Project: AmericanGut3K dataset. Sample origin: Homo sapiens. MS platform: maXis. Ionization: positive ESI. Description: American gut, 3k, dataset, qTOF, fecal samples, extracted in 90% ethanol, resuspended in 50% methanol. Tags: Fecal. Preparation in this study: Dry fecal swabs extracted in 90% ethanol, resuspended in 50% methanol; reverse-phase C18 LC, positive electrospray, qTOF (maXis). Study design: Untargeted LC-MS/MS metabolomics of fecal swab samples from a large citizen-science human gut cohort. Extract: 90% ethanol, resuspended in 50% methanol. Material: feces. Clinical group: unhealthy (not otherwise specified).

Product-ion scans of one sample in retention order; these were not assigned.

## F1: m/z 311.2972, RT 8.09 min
<peak mz="311.2967" i="999"/>;
<peak mz="309.3200" i="20"/>;
<peak mz="309.2606" i="21"/>;
<peak mz="270.2744" i="19"/>;
<peak mz="267.0406" i="27"/>;
<peak mz="213.2054" i="23"/>;
<peak mz="111.1167" i="40"/>;
<peak mz="97.1025" i="25"/>;
<peak mz="95.0860" i="19"/>;
<peak mz="88.0773" i="19"/>

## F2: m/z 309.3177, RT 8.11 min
<peak mz="309.3167" i="999"/>;
<peak mz="270.2830" i="159"/>;
<peak mz="153.1310" i="166"/>;
<peak mz="113.1294" i="174"/>;
<peak mz="109.1002" i="151"/>;
<peak mz="101.0251" i="280"/>;
<peak mz="81.0698" i="424"/>

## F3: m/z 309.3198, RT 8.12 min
<peak mz="309.3170" i="278"/>;
<peak mz="272.0402" i="361"/>;
<peak mz="270.2791" i="513"/>;
<peak mz="218.8684" i="347"/>;
<peak mz="154.0833" i="291"/>;
<peak mz="105.0712" i="333"/>;
<peak mz="98.9821" i="291"/>;
<peak mz="97.0993" i="361"/>;
<peak mz="85.1039" i="749"/>;
<peak mz="81.0707" i="999"/>

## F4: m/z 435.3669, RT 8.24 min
<peak mz="312.2978" i="69"/>;
<peak mz="311.2957" i="169"/>;
<peak mz="283.2660" i="27"/>;
<peak mz="267.1670" i="51"/>;
<peak mz="267.0929" i="43"/>;
<peak mz="229.0039" i="46"/>;
<peak mz="213.0154" i="58"/>;
<peak mz="117.0904" i="35"/>;
<peak mz="99.9908" i="42"/>;
<peak mz="98.9846" i="999"/>

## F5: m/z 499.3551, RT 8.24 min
<peak mz="499.3585" i="101"/>;
<peak mz="497.3476" i="999"/>;
<peak mz="469.3047" i="65"/>;
<peak mz="422.2480" i="28"/>;
<peak mz="311.2940" i="68"/>;
<peak mz="283.1574" i="40"/>;
<peak mz="254.1414" i="29"/>;
<peak mz="188.1113" i="28"/>;
<peak mz="133.0833" i="59"/>;
<peak mz="95.0855" i="29"/>

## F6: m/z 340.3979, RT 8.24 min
<peak mz="340.3954" i="999"/>;
<peak mz="338.3465" i="86"/>;
<peak mz="303.2965" i="42"/>;
<peak mz="299.3186" i="142"/>;
<peak mz="298.3142" i="261"/>;
<peak mz="296.2982" i="38"/>;
<peak mz="241.2039" i="41"/>;
<peak mz="194.1956" i="33"/>;
<peak mz="188.0364" i="31"/>;
<peak mz="141.0860" i="44"/>

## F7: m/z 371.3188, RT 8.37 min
<peak mz="369.4284" i="999"/>;
<peak mz="369.3036" i="57"/>;
<peak mz="368.4333" i="57"/>;
<peak mz="357.0915" i="51"/>;
<peak mz="324.3330" i="50"/>;
<peak mz="285.0122" i="64"/>;
<peak mz="147.0667" i="280"/>;
<peak mz="129.0551" i="443"/>;
<peak mz="109.0976" i="50"/>;
<peak mz="101.0611" i="180"/>

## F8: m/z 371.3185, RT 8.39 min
<peak mz="369.4303" i="999"/>;
<peak mz="369.3569" i="51"/>;
<peak mz="368.4260" i="95"/>;
<peak mz="363.3021" i="41"/>;
<peak mz="287.0083" i="47"/>;
<peak mz="241.1812" i="61"/>;
<peak mz="147.0662" i="175"/>;
<peak mz="129.0560" i="328"/>;
<peak mz="111.0442" i="144"/>;
<peak mz="89.0609" i="44"/>

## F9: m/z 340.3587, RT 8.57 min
<peak mz="340.3597" i="999"/>;
<peak mz="338.3406" i="66"/>;
<peak mz="321.3144" i="16"/>;
<peak mz="135.1130" i="14"/>;
<peak mz="121.0948" i="13"/>;
<peak mz="114.0896" i="14"/>;
<peak mz="97.0919" i="21"/>;
<peak mz="95.0880" i="13"/>;
<peak mz="88.0772" i="21"/>;
<peak mz="86.1056" i="15"/>

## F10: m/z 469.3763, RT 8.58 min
<peak mz="467.3504" i="999"/>;
<peak mz="467.2512" i="999"/>;
<peak mz="460.7854" i="880"/>;
<peak mz="430.9261" i="832"/>;
<peak mz="242.0448" i="618"/>;
<peak mz="184.1707" i="690"/>;
<peak mz="165.1678" i="618"/>;
<peak mz="133.0883" i="595"/>;
<peak mz="107.0867" i="713"/>;
<peak mz="98.9899" i="737"/>

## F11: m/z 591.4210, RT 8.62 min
<peak mz="591.4202" i="764"/>;
<peak mz="589.3796" i="209"/>;
<peak mz="588.8870" i="411"/>;
<peak mz="588.3831" i="999"/>;
<peak mz="311.2999" i="989"/>;
<peak mz="310.3150" i="312"/>;
<peak mz="227.2040" i="575"/>;
<peak mz="173.1534" i="228"/>;
<peak mz="117.0927" i="459"/>;
<peak mz="115.1117" i="247"/>

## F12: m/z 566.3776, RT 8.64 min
<peak mz="566.3760" i="653"/>;
<peak mz="564.4484" i="267"/>;
<peak mz="541.3760" i="307"/>;
<peak mz="312.2975" i="521"/>;
<peak mz="311.2950" i="543"/>;
<peak mz="310.3085" i="377"/>;
<peak mz="285.1311" i="219"/>;
<peak mz="282.2780" i="421"/>;
<peak mz="227.2005" i="999"/>;
<peak mz="199.1334" i="263"/>
